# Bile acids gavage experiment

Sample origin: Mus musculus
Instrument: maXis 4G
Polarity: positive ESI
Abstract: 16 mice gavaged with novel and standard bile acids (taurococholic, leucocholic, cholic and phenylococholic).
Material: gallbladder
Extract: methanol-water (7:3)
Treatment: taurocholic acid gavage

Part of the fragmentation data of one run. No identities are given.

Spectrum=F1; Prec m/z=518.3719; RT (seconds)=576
[361.1886, 100]
[417.2574, 28]
[305.1239, 27]
[135.0065, 18]
[362.1946, 13]
[165.0907, 8]
[212.2349, 5]
[113.0616, 5]
[363.2013, 5]
[121.0695, 5]

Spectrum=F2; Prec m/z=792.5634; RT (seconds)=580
[184.0745, 100]
[790.5720, 13]
[146.9843, 13]
[731.5000, 12]
[649.5233, 9]
[650.5103, 8]
[185.0758, 7]
[133.0897, 6]
[335.2140, 5]
[186.0746, 5]

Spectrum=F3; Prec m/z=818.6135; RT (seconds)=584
[184.0731, 100]
[481.2818, 78]
[482.2872, 40]
[185.0788, 13]
[133.0862, 7]
[483.2853, 7]
[757.5160, 6]
[249.1697, 5]
[484.2894, 5]
[186.0762, 4]

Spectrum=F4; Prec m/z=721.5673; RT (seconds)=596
[184.0748, 100]
[164.0085, 29]
[681.4843, 19]
[353.2306, 18]
[309.1363, 7]
[379.1754, 7]
[279.2684, 7]
[186.0728, 7]
[270.9789, 6]
[685.4431, 6]

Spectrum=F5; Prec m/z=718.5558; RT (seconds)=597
[184.0730, 100]
[349.1947, 11]
[578.5167, 9]
[333.1961, 8]
[370.3604, 8]
[718.5503, 7]
[369.3476, 7]
[200.9594, 6]
[351.2111, 6]
[575.4982, 5]

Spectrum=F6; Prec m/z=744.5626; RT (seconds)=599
[184.0737, 100]
[603.5284, 18]
[604.5389, 11]
[742.5446, 11]
[295.1606, 9]
[251.1255, 8]
[741.5261, 7]
[270.9760, 6]
[744.5588, 6]
[123.1228, 6]

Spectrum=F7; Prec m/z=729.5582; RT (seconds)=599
[184.0750, 100]
[339.2849, 31]
[390.2816, 18]
[340.2856, 12]
[363.2875, 8]
[97.0660, 8]
[121.1049, 8]
[265.1391, 7]
[227.1249, 6]
[314.1552, 6]

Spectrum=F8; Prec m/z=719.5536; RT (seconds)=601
[184.0746, 100]
[353.2274, 17]
[717.5352, 15]
[261.1461, 9]
[351.2091, 8]
[185.0819, 8]
[349.2059, 8]
[95.0900, 7]
[174.9567, 6]
[239.2439, 6]

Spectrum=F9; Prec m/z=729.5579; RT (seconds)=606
[184.0748, 100]
[339.2916, 47]
[237.1082, 11]
[685.4384, 10]
[686.4301, 9]
[121.0687, 8]
[666.4705, 8]
[146.9834, 8]
[267.1234, 8]
[86.1040, 8]

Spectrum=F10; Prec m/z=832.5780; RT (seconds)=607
[649.5135, 100]
[146.9846, 59]
[832.5784, 59]
[184.0731, 57]
[773.5004, 47]
[650.5236, 30]
[774.5189, 26]
[86.1022, 18]
[775.5107, 14]
[627.5296, 14]

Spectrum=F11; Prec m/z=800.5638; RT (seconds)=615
[184.0741, 100]
[199.0949, 13]
[797.5269, 11]
[745.4738, 11]
[164.0072, 10]
[185.0769, 10]
[746.5038, 10]
[239.0902, 8]
[375.2154, 6]
[137.0594, 6]

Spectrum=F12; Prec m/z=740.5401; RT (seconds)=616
[738.5481, 100]
[184.0740, 35]
[375.2090, 16]
[373.2005, 13]
[195.1076, 11]
[177.1174, 11]
[185.0778, 8]
[682.4785, 8]
[249.1576, 8]
[186.1206, 8]
